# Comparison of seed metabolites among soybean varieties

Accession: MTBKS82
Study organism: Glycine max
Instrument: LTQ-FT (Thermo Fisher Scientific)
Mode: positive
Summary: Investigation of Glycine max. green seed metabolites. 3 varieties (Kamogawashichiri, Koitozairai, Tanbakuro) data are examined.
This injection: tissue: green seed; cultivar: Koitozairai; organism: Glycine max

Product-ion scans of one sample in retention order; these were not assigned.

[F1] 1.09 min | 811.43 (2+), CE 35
[666.11]=16
[680.13]=59
[681.18]=12
[722.64]=16
[736.60]=100
[737.58]=19
[788.12]=13
[1164.59]=17
[1165.66]=11
[1221.61]=9

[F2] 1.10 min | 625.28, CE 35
[381.37]=8
[395.32]=18
[411.40]=6
[413.22]=65
[414.28]=15
[593.44]=14
[594.43]=5
[607.31]=100
[608.32]=39
[609.52]=4

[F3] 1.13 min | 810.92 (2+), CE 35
[666.10]=18
[680.09]=68
[681.07]=11
[722.63]=16
[736.68]=100
[737.55]=22
[788.10]=16
[1164.60]=20
[1165.56]=12
[1221.66]=9

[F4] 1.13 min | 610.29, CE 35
[195.14]=16
[236.15]=10
[365.18]=15
[368.27]=10
[397.33]=100
[398.29]=26
[436.17]=16
[448.32]=99
[449.28]=23
[577.32]=25

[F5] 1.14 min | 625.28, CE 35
[195.20]=4
[381.26]=9
[395.33]=21
[411.41]=9
[413.26]=50
[414.41]=12
[593.32]=13
[594.37]=4
[607.31]=100
[608.43]=36

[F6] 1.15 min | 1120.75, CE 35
[647.44]=11
[665.21]=34
[666.38]=77
[667.33]=9
[893.31]=24
[1044.36]=52
[1045.36]=15
[1084.58]=50
[1101.92]=36
[1102.57]=100

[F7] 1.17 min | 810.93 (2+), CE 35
[666.14]=15
[680.11]=66
[722.54]=16
[736.64]=100
[737.53]=22
[787.93]=9
[793.22]=11
[1164.68]=24
[1165.61]=16
[1221.74]=8

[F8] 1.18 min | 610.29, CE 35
[195.11]=16
[236.20]=9
[365.31]=12
[368.24]=9
[397.29]=100
[398.31]=25
[436.22]=12
[448.30]=91
[449.29]=24
[577.30]=23

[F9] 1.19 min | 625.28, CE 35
[381.37]=7
[395.43]=23
[411.20]=7
[413.23]=54
[414.37]=12
[593.44]=13
[594.44]=7
[607.38]=100
[608.44]=38
[609.37]=6

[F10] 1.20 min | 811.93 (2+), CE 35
[666.12]=16
[680.10]=48
[681.13]=10
[723.06]=8
[736.62]=100
[737.60]=17
[788.10]=19
[1065.56]=8
[1164.52]=19
[1165.61]=9

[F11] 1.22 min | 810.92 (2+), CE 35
[666.49]=11
[680.08]=59
[681.10]=11
[722.64]=14
[736.66]=100
[737.58]=20
[788.17]=15
[1164.59]=16
[1165.64]=9
[1221.61]=9

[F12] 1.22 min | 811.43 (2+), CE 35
[666.19]=29
[680.10]=100
[722.66]=20
[736.37]=96
[737.10]=95
[788.15]=39
[1065.51]=18
[1164.61]=31
[1165.62]=18
[1221.67]=13

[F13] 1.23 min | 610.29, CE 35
[195.08]=17
[236.26]=8
[365.25]=10
[368.28]=9
[397.25]=100
[398.29]=25
[436.18]=12
[448.27]=93
[449.25]=24
[577.27]=22

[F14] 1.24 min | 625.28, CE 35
[381.25]=12
[395.33]=19
[411.26]=8
[413.35]=68
[414.36]=9
[448.29]=6
[593.27]=14
[607.29]=100
[608.31]=33
[609.44]=8

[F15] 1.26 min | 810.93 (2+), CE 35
[666.58]=10
[679.86]=30
[680.56]=34
[722.70]=19
[736.62]=100
[737.58]=16
[788.08]=12
[1164.55]=17
[1165.59]=12
[1221.55]=9

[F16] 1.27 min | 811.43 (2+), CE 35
[666.07]=18
[680.25]=100
[722.41]=17
[723.17]=13
[736.36]=77
[737.09]=81
[788.18]=20
[1065.53]=12
[1164.57]=29
[1165.55]=16

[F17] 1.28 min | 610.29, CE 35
[195.14]=17
[365.38]=11
[368.23]=9
[396.64]=10
[397.28]=100
[398.27]=21
[436.20]=14
[448.28]=99
[449.26]=18
[577.34]=24

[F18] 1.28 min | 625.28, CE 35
[381.21]=7
[395.38]=13
[413.24]=53
[414.31]=15
[593.37]=17
[594.42]=5
[607.37]=100
[608.49]=38
[609.48]=4

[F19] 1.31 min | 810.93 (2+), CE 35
[665.84]=10
[666.64]=12
[679.85]=33
[680.57]=38
[722.41]=12
[736.66]=100
[737.61]=23
[788.19]=16
[1164.59]=18
[1165.57]=13

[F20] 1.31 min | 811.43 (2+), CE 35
[666.10]=15
[679.78]=26
[680.50]=29
[722.60]=14
[736.63]=100
[737.53]=18
[787.93]=12
[1164.52]=14
[1165.59]=9
[1221.63]=10

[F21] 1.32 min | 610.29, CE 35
[195.23]=14
[365.24]=15
[368.21]=13
[397.20]=100
[398.30]=26
[436.23]=13
[448.29]=98
[449.30]=20
[577.37]=22
[578.32]=9

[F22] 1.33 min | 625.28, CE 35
[381.30]=8
[395.32]=18
[396.42]=6
[411.41]=6
[413.33]=62
[414.42]=8
[593.36]=12
[594.38]=5
[607.39]=100
[608.41]=38

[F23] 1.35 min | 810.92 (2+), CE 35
[666.12]=19
[680.10]=67
[681.05]=12
[723.08]=9
[736.64]=100
[737.56]=21
[788.15]=16
[1065.60]=10
[1164.61]=20
[1165.64]=14

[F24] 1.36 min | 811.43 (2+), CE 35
[666.56]=11
[679.83]=32
[680.62]=35
[722.70]=16
[736.65]=100
[737.60]=21
[788.15]=17
[1065.54]=8
[1164.55]=18
[1165.57]=12

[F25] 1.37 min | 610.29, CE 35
[195.14]=15
[236.19]=10
[365.25]=12
[368.30]=11
[397.26]=90
[398.34]=21
[436.28]=11
[448.28]=100
[449.28]=25
[577.33]=22

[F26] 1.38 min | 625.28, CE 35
[381.39]=4
[395.37]=19
[411.40]=6
[413.24]=49
[414.38]=13
[593.26]=14
[594.34]=8
[607.31]=100
[608.45]=32

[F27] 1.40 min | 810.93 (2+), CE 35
[666.11]=15
[680.08]=56
[680.87]=10
[722.62]=21
[736.63]=100
[737.54]=24
[788.07]=15
[1164.62]=21
[1165.67]=12
[1221.65]=9

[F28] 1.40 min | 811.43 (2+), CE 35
[666.07]=21
[680.13]=84
[722.79]=17
[736.38]=78
[737.10]=100
[787.97]=17
[788.66]=17
[1065.56]=17
[1164.59]=29
[1165.58]=18

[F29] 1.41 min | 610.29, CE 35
[195.19]=13
[365.27]=13
[368.26]=9
[397.28]=94
[398.29]=22
[436.20]=13
[448.22]=100
[449.24]=24
[577.39]=25
[578.36]=9

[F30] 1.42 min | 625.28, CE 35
[195.21]=5
[381.26]=8
[395.37]=23
[411.25]=8
[413.18]=53
[414.43]=11
[593.31]=13
[594.33]=8
[607.36]=100
[608.45]=32

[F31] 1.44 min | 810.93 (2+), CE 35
[679.85]=66
[680.45]=44
[681.08]=21
[722.62]=27
[736.44]=100
[737.10]=81
[788.24]=35
[1164.60]=29
[1165.64]=20
[1221.62]=16

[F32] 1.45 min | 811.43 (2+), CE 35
[665.94]=9
[666.58]=9
[679.87]=33
[680.55]=30
[722.66]=16
[736.63]=100
[737.55]=23
[788.08]=17
[1164.60]=19
[1165.62]=9

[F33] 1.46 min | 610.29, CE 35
[195.10]=12
[236.19]=7
[365.26]=8
[368.22]=11
[397.30]=100
[398.32]=23
[436.29]=14
[448.26]=85
[449.26]=19
[577.31]=23

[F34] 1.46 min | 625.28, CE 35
[381.18]=11
[395.21]=13
[396.30]=7
[411.30]=7
[413.21]=74
[414.25]=15
[592.58]=5
[593.49]=13
[607.35]=100
[608.42]=38

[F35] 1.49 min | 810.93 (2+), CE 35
[666.63]=11
[679.82]=37
[680.58]=39
[722.72]=12
[736.68]=100
[737.59]=20
[788.18]=15
[1065.63]=10
[1164.61]=22
[1165.64]=11

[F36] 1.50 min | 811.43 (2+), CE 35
[665.89]=12
[679.87]=33
[680.58]=34
[722.67]=15
[736.63]=100
[737.63]=27
[788.13]=24
[1164.53]=16
[1165.62]=13
[1221.65]=9

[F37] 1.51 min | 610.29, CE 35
[195.16]=16
[365.21]=15
[396.49]=11
[397.32]=92
[398.31]=30
[436.11]=15
[448.32]=100
[449.28]=24
[577.36]=24
[578.35]=11

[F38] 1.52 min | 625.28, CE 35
[381.39]=7
[395.30]=20
[396.32]=7
[411.28]=6
[413.18]=62
[414.31]=17
[593.30]=11
[607.37]=100
[608.41]=34

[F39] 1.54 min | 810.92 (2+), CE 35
[666.15]=36
[680.06]=100
[681.00]=21
[722.46]=22
[736.40]=87
[737.07]=93
[788.11]=27
[1065.61]=15
[1164.60]=31
[1165.57]=20

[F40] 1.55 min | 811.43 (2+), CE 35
[666.12]=24
[680.10]=86
[681.01]=24
[736.36]=92
[737.11]=100
[788.19]=29
[793.29]=20
[1164.54]=30
[1165.60]=18
[1221.62]=16

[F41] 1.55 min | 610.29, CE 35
[195.13]=19
[236.27]=12
[365.30]=17
[396.44]=12
[397.24]=100
[398.30]=31
[436.36]=10
[448.26]=98
[449.32]=23
[577.41]=23

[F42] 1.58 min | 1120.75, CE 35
[487.13]=9
[567.38]=9
[570.55]=11
[665.39]=23
[666.45]=86
[875.37]=9
[1044.42]=42
[1084.70]=28
[1101.61]=40
[1102.61]=100

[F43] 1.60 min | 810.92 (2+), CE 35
[666.21]=24
[680.09]=100
[681.05]=24
[722.75]=32
[736.34]=89
[737.16]=76
[787.90]=21
[788.63]=18
[1164.63]=29
[1165.65]=17

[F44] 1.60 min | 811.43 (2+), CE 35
[665.84]=13
[666.58]=14
[680.08]=87
[681.05]=18
[723.12]=14
[736.48]=100
[737.12]=81
[788.20]=25
[1164.59]=27
[1165.49]=15

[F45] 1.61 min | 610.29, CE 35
[195.12]=16
[365.28]=10
[368.32]=10
[397.25]=100
[398.29]=22
[436.21]=10
[448.23]=89
[449.23]=19
[577.30]=20
[578.39]=8

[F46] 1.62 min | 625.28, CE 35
[381.16]=7
[395.35]=17
[413.26]=58
[414.32]=17
[593.28]=20
[594.45]=6
[607.28]=100
[608.42]=34

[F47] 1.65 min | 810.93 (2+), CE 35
[665.85]=9
[679.82]=36
[680.55]=30
[722.63]=15
[736.65]=100
[737.54]=17
[788.18]=17
[1065.52]=10
[1164.53]=18
[1165.67]=13

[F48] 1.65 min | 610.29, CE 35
[195.13]=12
[365.30]=13
[368.27]=9
[397.18]=100
[398.26]=20
[436.16]=13
[448.29]=88
[449.31]=19
[577.35]=22
[578.35]=8

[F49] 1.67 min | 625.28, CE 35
[195.15]=5
[381.34]=8
[395.28]=24
[396.32]=9
[411.12]=6
[413.20]=53
[414.27]=15
[593.26]=15
[607.30]=100
[608.41]=34

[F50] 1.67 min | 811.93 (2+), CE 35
[680.11]=52
[681.11]=11
[722.63]=14
[736.64]=100
[737.60]=19
[788.18]=17
[1065.48]=9
[1164.59]=18
[1165.64]=10
[1221.61]=11

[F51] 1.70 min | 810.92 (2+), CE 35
[666.16]=33
[679.85]=52
[680.59]=62
[722.60]=27
[736.45]=100
[737.09]=92
[788.28]=32
[1065.59]=17
[1164.56]=39
[1165.52]=22

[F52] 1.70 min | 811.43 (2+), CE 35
[665.82]=16
[666.64]=24
[679.83]=53
[680.55]=63
[722.65]=33
[736.46]=100
[737.12]=95
[788.12]=28
[1164.62]=30
[1165.57]=25

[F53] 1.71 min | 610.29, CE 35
[195.10]=21
[365.22]=14
[368.29]=10
[396.60]=11
[397.29]=100
[398.30]=24
[436.25]=12
[448.29]=97
[449.26]=26
[577.32]=25

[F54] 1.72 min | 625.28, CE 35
[195.16]=8
[381.29]=11
[395.28]=17
[396.39]=8
[411.29]=11
[413.31]=73
[414.33]=9
[593.33]=17
[607.30]=100
[608.24]=51

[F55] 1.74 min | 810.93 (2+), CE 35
[666.12]=25
[680.07]=97
[680.95]=23
[722.67]=28
[736.37]=90
[737.10]=100
[787.79]=20
[788.64]=19
[793.28]=17
[1164.59]=31

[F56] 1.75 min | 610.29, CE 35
[195.17]=20
[365.26]=12
[368.11]=12
[397.29]=100
[398.23]=22
[436.19]=14
[448.29]=96
[449.28]=26
[577.34]=22
[578.38]=12

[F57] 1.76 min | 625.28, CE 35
[195.22]=7
[381.32]=8
[395.45]=18
[411.32]=5
[413.19]=51
[414.32]=11
[593.33]=14
[594.34]=4
[607.33]=100
[608.34]=33

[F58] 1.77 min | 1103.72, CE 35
[486.21]=10
[647.34]=25
[665.35]=100
[666.33]=37
[667.36]=16
[893.35]=11
[1043.46]=24
[1044.50]=23
[1083.70]=22
[1084.62]=17

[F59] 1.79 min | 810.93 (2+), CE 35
[666.61]=14
[680.11]=79
[681.12]=16
[722.42]=15
[723.15]=14
[736.35]=100
[737.09]=75
[788.10]=28
[1164.53]=30
[1165.63]=17

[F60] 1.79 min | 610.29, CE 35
[195.14]=16
[365.21]=11
[368.28]=10
[397.20]=100
[398.32]=27
[436.26]=11
[448.32]=99
[449.30]=22
[577.32]=22
[578.42]=9

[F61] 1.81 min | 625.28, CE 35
[195.19]=5
[381.19]=6
[395.20]=14
[411.32]=6
[413.28]=47
[414.39]=7
[593.27]=12
[607.33]=100
[608.31]=42

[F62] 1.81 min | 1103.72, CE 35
[486.27]=14
[647.26]=20
[665.33]=100
[666.39]=50
[667.41]=14
[892.37]=14
[1043.47]=32
[1044.46]=20
[1083.56]=17
[1084.63]=15

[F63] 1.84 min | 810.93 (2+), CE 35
[666.62]=9
[679.83]=26
[680.61]=31
[722.64]=14
[736.65]=100
[737.50]=16
[788.13]=17
[1065.58]=8
[1164.59]=19
[1165.61]=11

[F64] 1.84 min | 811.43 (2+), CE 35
[666.00]=18
[680.08]=63
[680.97]=10
[736.65]=100
[737.61]=24
[787.85]=9
[788.74]=15
[1065.50]=9
[1164.59]=21
[1165.58]=9

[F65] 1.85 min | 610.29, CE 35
[195.04]=17
[365.23]=13
[368.33]=12
[396.41]=9
[397.32]=100
[398.31]=25
[436.23]=14
[448.31]=92
[449.30]=22
[577.37]=24

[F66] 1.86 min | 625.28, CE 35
[381.39]=12
[382.31]=5
[395.34]=18
[411.41]=9
[413.17]=51
[414.25]=12
[593.34]=20
[594.41]=10
[607.31]=100
[608.45]=38

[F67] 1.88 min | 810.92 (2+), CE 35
[666.07]=16
[680.12]=57
[681.09]=11
[722.42]=8
[736.69]=100
[737.67]=14
[788.16]=16
[1164.60]=17
[1165.63]=10
[1221.62]=9

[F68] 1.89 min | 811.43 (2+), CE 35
[666.07]=17
[680.07]=51
[680.97]=10
[722.62]=11
[736.66]=100
[737.59]=26
[788.14]=16
[1164.58]=18
[1165.58]=11
[1221.64]=9

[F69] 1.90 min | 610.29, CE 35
[195.14]=16
[236.22]=10
[365.25]=13
[368.32]=10
[397.21]=100
[398.28]=23
[436.29]=12
[448.25]=93
[449.30]=23
[577.35]=18

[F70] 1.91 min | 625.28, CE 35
[395.26]=20
[411.35]=7
[413.24]=50
[414.33]=12
[593.39]=12
[594.42]=5
[607.33]=100
[608.34]=27

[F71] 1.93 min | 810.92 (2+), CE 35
[666.15]=26
[680.12]=100
[722.58]=24
[736.40]=92
[737.10]=94
[788.18]=17
[1065.57]=19
[1164.54]=37
[1165.62]=20
[1222.52]=14

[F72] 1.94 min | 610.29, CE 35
[195.20]=17
[365.24]=12
[368.18]=10
[396.66]=14
[397.27]=91
[398.31]=25
[436.26]=10
[448.27]=100
[449.26]=25
[577.33]=25

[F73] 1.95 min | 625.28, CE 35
[334.29]=5
[381.25]=9
[395.31]=24
[411.34]=8
[413.32]=58
[414.31]=10
[448.27]=5
[593.29]=18
[607.32]=100
[608.37]=43

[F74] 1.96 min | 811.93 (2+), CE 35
[666.14]=14
[680.14]=48
[681.05]=8
[722.64]=16
[736.67]=100
[737.57]=19
[787.84]=11
[788.60]=11
[793.47]=10
[1164.53]=22

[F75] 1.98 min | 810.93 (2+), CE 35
[665.89]=13
[666.65]=14
[679.88]=35
[680.64]=36
[722.70]=19
[736.67]=100
[737.58]=19
[788.10]=18
[1164.59]=20
[1165.60]=13

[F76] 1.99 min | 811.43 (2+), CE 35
[666.14]=31
[680.13]=100
[681.01]=22
[723.08]=19
[736.38]=99
[736.99]=94
[737.66]=32
[787.89]=19
[788.55]=21
[1164.59]=34

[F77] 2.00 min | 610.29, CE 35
[195.16]=15
[365.23]=17
[368.28]=10
[396.47]=10
[397.32]=92
[398.31]=27
[436.22]=10
[448.25]=100
[449.24]=26
[577.27]=24

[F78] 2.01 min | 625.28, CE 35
[195.16]=5
[381.26]=15
[395.34]=12
[396.41]=6
[411.35]=7
[413.35]=42
[414.31]=17
[593.27]=16
[607.28]=100
[608.35]=36

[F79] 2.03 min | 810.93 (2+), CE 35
[666.07]=17
[679.84]=42
[680.63]=34
[722.71]=18
[736.66]=100
[737.60]=25
[788.14]=23
[1164.61]=21
[1165.62]=13
[1221.55]=10

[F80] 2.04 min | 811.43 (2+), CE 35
[666.11]=14
[679.84]=36
[680.60]=32
[722.67]=16
[736.66]=100
[737.59]=19
[788.15]=19
[1065.50]=9
[1164.62]=22
[1165.67]=13

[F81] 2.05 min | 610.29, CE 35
[195.09]=15
[236.20]=6
[365.29]=10
[368.26]=10
[397.25]=100
[398.27]=22
[436.17]=10
[448.29]=85
[449.27]=20
[577.30]=19

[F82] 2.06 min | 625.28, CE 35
[381.23]=9
[395.28]=14
[396.51]=5
[411.41]=5
[413.27]=56
[414.26]=10
[593.26]=18
[594.40]=4
[607.34]=100
[608.38]=37

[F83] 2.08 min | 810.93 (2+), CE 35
[665.88]=13
[680.09]=80
[681.14]=10
[722.60]=17
[736.64]=100
[737.58]=27
[788.18]=12
[1164.60]=21
[1165.59]=17
[1221.64]=13

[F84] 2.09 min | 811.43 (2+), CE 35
[665.86]=12
[679.87]=28
[680.57]=31
[722.47]=8
[723.14]=13
[736.64]=100
[737.59]=18
[788.21]=15
[1164.64]=16
[1165.55]=10

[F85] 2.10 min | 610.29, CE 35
[195.13]=16
[365.27]=13
[368.35]=9
[397.27]=100
[398.30]=24
[436.24]=10
[448.29]=95
[449.31]=25
[577.33]=25
[578.31]=9

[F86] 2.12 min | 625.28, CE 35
[195.34]=4
[381.30]=8
[395.38]=18
[411.40]=5
[413.27]=57
[414.26]=15
[593.24]=14
[594.33]=9
[607.29]=100
[608.38]=35

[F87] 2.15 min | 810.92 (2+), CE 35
[666.14]=21
[680.09]=100
[681.02]=17
[723.18]=15
[736.38]=81
[737.10]=98
[788.09]=23
[1065.53]=16
[1164.58]=31
[1165.66]=17

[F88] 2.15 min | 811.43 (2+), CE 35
[666.11]=18
[679.84]=31
[680.50]=28
[722.66]=14
[736.65]=100
[737.56]=25
[788.04]=16
[1065.50]=10
[1164.56]=17
[1165.62]=15

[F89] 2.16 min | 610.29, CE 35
[195.16]=14
[365.22]=13
[368.22]=9
[397.20]=100
[398.28]=23
[436.24]=11
[448.33]=82
[449.27]=25
[577.34]=24
[578.40]=8

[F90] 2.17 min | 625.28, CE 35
[195.13]=7
[381.18]=8
[395.36]=19
[396.47]=5
[411.26]=11
[413.26]=52
[414.29]=12
[593.33]=15
[607.33]=100
[608.39]=43

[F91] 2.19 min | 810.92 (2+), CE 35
[665.92]=9
[666.58]=9
[680.05]=56
[681.09]=14
[722.68]=14
[736.66]=100
[737.56]=21
[788.03]=15
[1164.58]=16
[1165.60]=12

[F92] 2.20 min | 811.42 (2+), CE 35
[665.78]=10
[666.56]=10
[680.11]=60
[681.07]=13
[722.66]=14
[736.65]=100
[737.62]=20
[788.19]=21
[1164.60]=19
[1165.62]=11

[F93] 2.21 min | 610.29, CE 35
[195.11]=15
[365.17]=12
[368.32]=12
[396.67]=12
[397.34]=96
[398.28]=25
[436.17]=14
[448.28]=100
[449.24]=26
[577.30]=24

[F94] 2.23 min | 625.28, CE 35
[195.04]=5
[381.18]=6
[395.39]=26
[396.46]=7
[411.21]=6
[413.29]=62
[414.24]=12
[593.33]=21
[607.32]=100
[608.40]=28

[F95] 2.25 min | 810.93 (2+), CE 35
[666.12]=20
[680.08]=100
[680.98]=20
[722.69]=23
[736.37]=98
[737.07]=96
[788.10]=34
[1065.51]=16
[1164.60]=25
[1165.57]=22

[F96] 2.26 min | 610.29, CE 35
[195.11]=15
[365.24]=13
[368.22]=10
[397.23]=100
[398.38]=27
[436.20]=10
[448.29]=97
[449.31]=25
[577.34]=19
[578.32]=9

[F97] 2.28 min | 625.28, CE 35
[381.20]=8
[395.27]=21
[396.36]=7
[411.26]=6
[413.18]=50
[414.25]=11
[593.30]=19
[607.29]=100
[608.39]=32
[609.38]=6

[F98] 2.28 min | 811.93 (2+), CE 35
[666.57]=13
[680.10]=53
[680.97]=11
[722.68]=14
[736.64]=100
[737.60]=23
[788.17]=19
[793.14]=10
[1164.62]=21
[1165.57]=11

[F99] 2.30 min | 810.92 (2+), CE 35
[666.16]=13
[679.81]=34
[680.42]=22
[681.07]=10
[722.68]=20
[736.64]=100
[737.62]=14
[788.20]=19
[1164.59]=17
[1165.64]=11

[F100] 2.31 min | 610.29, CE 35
[195.05]=17
[365.19]=11
[368.35]=12
[397.26]=100
[398.30]=25
[436.17]=18
[448.30]=95
[449.30]=21
[577.28]=20
[578.40]=10
